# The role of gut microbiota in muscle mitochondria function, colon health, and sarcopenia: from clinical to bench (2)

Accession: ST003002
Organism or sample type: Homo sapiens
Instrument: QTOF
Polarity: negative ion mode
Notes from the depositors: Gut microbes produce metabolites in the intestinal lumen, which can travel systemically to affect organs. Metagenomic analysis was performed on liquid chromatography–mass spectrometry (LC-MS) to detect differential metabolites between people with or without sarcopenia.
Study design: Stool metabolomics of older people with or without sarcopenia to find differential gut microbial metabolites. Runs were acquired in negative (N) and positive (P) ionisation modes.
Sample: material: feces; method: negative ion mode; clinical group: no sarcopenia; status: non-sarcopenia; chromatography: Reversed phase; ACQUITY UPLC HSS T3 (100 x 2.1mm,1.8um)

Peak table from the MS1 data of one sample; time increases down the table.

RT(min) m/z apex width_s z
3.53 437.145 6.5e2 3 -
3.53 341.089 6.1e2 3 -
3.53 144.045 5.7e2 3 -
3.53 306.119 5.6e2 2 -
3.53 344.066 5.5e2 2 -
3.53 377.064 4.5e2 2 -
3.53 363.071 4.5e2 2 -
3.53 332.012 3.8e2 2 -
3.53 371.884 3.3e2 2 -
3.53 983.990 2.7e2 4 -
3.54 201.113 8.0e2 9 -
3.54 559.339 6.7e2 4 -
3.54 570.328 6.3e2 2 -
3.54 358.197 5.7e2 5 -
3.54 255.123 4.5e2 4 -
3.54 586.357 9.9e2 4 1
3.54 171.066 5.9e2 3 -
3.54 127.077 5.7e2 6 -
3.55 583.383 1.1e3 5 -
3.55 229.144 6.6e2 3 -
3.55 206.082 5.7e2 2 -
3.56 215.093 6.8e2 5 -
3.56 393.892 3.6e2 11 -
3.57 197.903 3.5e2 32 -
3.58 283.931 1.2e3 2 -
3.58 319.907 1.1e3 3 -
3.58 141.056 9.4e2 2 -
3.58 323.902 5.9e2 5 -
3.58 244.043 4.9e2 2 -
3.59 285.928 1.2e3 9 -
3.59 321.904 1.2e3 3 -
3.59 287.925 5.4e2 23 -
3.59 169.051 5.0e2 2 -
3.59 348.166 4.2e2 2 -
3.59 446.011 4.1e2 2 -
3.59 125.061 4.4e2 3 -
3.59 448.008 3.5e2 2 -
3.60 285.043 8.2e2 4 -
3.60 254.103 7.7e2 3 -
3.60 287.186 5.2e2 2 -
3.60 359.124 4.2e2 3 -
3.60 981.016 3.7e2 57 -
3.60 257.139 2.6e2 4 -
3.61 146.091 2.4e2 3 -
3.62 461.108 3.7e2 5 -
3.63 241.144 1.2e3 3 -
3.63 358.198 6.3e2 5 -
3.63 214.109 4.2e2 2 -
3.64 343.085 1.4e3 4 -
3.64 121.029 8.5e2 4 -
3.64 217.108 6.2e2 4 -
3.64 269.951 5.7e2 25 -
3.64 407.133 3.3e2 3 -
3.64 198.907 2.8e2 3 -
3.64 223.064 7.3e2 3 -
3.64 229.144 6.5e2 3 -
3.64 333.098 5.0e2 3 -
3.64 89.007 3.4e2 9 -
3.64 243.897 3.0e2 4 -
3.65 386.155 7.8e2 3 -
3.65 247.118 5.6e2 4 -
3.65 725.206 4.9e2 2 -
3.66 367.988 1.2e3 3 -
3.66 165.056 1.1e3 4 -
3.66 403.964 8.8e2 3 -
3.66 405.961 8.5e2 3 -
3.66 261.161 8.1e2 2 -
3.66 359.135 7.9e2 6 -
3.66 225.114 5.2e2 3 -
3.66 265.105 4.8e2 3 -
3.66 955.969 3.3e2 10 -
3.67 259.144 8.7e2 3 -
3.67 136.077 7.6e2 5 -
3.67 369.985 7.1e2 2 -
3.67 384.140 6.0e2 3 -
3.68 357.122 8.9e2 3 -
3.68 247.155 8.2e2 3 -
3.68 419.112 3.5e2 2 -
3.68 379.179 3.4e2 2 -
3.69 333.135 3.5e2 2 -
3.69 162.808 3.3e2 3 -
3.69 367.970 7.6e2 2 -
3.69 331.118 5.2e2 4 -
3.69 209.082 4.4e2 2 -
3.69 387.969 4.1e2 2 -
3.69 193.816 3.7e2 21 -
3.69 351.993 2.9e2 2 -
3.70 403.946 7.0e2 3 -
3.70 263.090 5.3e2 2 -
3.70 406.198 3.9e2 4 -
3.70 304.103 3.2e2 2 -
3.70 171.066 3.1e2 6 -
3.70 514.892 2.8e2 4 -
3.71 365.972 1.1e3 3 -
3.71 401.949 7.7e2 3 -
3.71 554.222 6.0e2 3 -
3.71 184.098 5.8e2 3 -
3.71 527.204 5.2e2 3 -
3.71 526.229 3.7e2 3 -
3.71 585.324 2.9e2 2 -
3.72 129.092 6.6e2 3 -
3.72 119.037 3.6e2 18 -
3.72 334.176 3.6e2 2 -
3.73 159.066 1.3e3 3 -
3.73 277.119 7.6e2 3 -
3.73 287.186 6.3e2 2 -
3.73 289.074 4.6e2 4 -
3.74 115.077 5.4e2 3 -
3.74 426.188 3.6e2 2 -
3.74 337.140 8.5e2 2 -
3.74 271.948 3.9e2 17 -
3.74 117.020 3.6e2 15 -
3.75 721.195 4.6e2 5 -
3.76 194.928 9.9e2 62 -
3.76 261.133 8.1e2 2 -
3.76 183.103 6.1e2 2 -
3.77 164.035 8.0e2 3 -
3.77 549.232 6.5e2 4 -
3.77 111.082 6.5e2 2 -
3.77 120.045 5.4e2 3 -
3.77 201.889 4.5e2 50 -
3.77 333.922 4.0e2 5 -
3.77 206.082 3.9e2 2 -
3.77 297.946 3.9e2 2 -
3.77 256.821 3.5e2 10 -
3.78 461.107 5.6e2 8 -
3.78 247.155 4.9e2 2 -
3.78 311.149 4.8e2 2 -
3.78 189.858 2.6e2 6 -
3.78 1036.993 2.5e2 3 -
3.79 295.122 1.1e3 3 -
3.79 99.082 6.5e2 33 -
3.79 503.189 7.2e2 4 -
3.79 377.171 6.4e2 2 -
3.79 493.243 3.5e2 4 -
3.80 170.884 3.9e2 42 -
3.80 198.907 3.2e2 8 -
3.81 223.842 5.8e2 30 -
3.81 219.124 4.8e2 10 -
3.81 459.093 3.3e2 3 -
3.81 97.961 2.6e2 5 -
3.82 288.182 4.0e2 2 -
3.83 259.816 1.2e3 48 -
3.83 179.841 6.0e2 24 -
3.83 203.832 4.6e2 48 -
3.84 275.149 6.7e2 2 -
3.84 195.933 4.6e2 59 -
3.85 443.995 4.0e2 2 -
3.85 361.094 3.2e2 5 -
3.86 361.222 1.2e3 6 1
3.86 225.113 4.8e2 6 -
3.86 243.160 4.2e2 2 -
3.86 259.064 4.2e2 2 -
3.86 197.903 3.6e2 21 -
3.87 361.128 4.7e2 2 -
3.87 424.217 3.8e2 3 -
3.87 369.923 3.7e2 2 -
3.87 194.956 3.7e2 5 -
3.87 371.920 3.7e2 2 -
3.88 359.113 1.3e3 3 -
3.88 195.066 5.5e2 2 -
3.88 203.129 4.6e2 4 -
3.88 254.067 4.4e2 3 -
3.88 231.124 4.1e2 9 -
3.88 422.109 4.1e2 3 -
3.88 395.086 3.7e2 2 -
3.88 345.098 4.5e2 2 -
3.88 339.087 2.8e2 2 -
3.89 325.897 1.3e3 3 -
3.89 233.093 1.2e3 3 -
3.89 327.893 9.4e2 4 -
3.89 420.093 4.8e2 2 -
3.89 509.237 3.9e2 2 -
3.89 309.133 3.5e2 4 -
3.89 256.822 3.2e2 9 -
3.90 217.108 1.3e3 4 -
3.90 305.150 6.4e2 3 -
3.90 405.119 3.7e2 5 -
3.91 619.314 4.2e2 2 -
3.91 1036.990 3.7e2 8 -
3.92 289.075 8.2e2 6 -
3.92 465.150 3.1e2 3 -
3.93 402.155 1.1e3 4 1
3.93 457.149 9.2e2 3 1
3.93 209.949 8.5e2 22 -
3.93 455.132 5.2e2 3 -
3.93 217.851 4.2e2 29 -
3.93 275.149 3.7e2 3 -
3.93 145.862 3.6e2 4 -
3.93 243.897 4.2e2 20 -
3.94 121.066 3.8e2 5 -
3.94 438.130 2.6e2 3 -
3.95 222.831 5.4e2 18 -
3.96 551.247 4.7e2 5 -
3.96 287.149 4.7e2 3 -
3.96 187.097 4.4e2 6 -
3.97 415.201 8.1e2 4 -
3.97 463.268 4.6e2 2 -
3.97 209.081 3.9e2 2 -
3.98 237.078 5.6e2 4 -
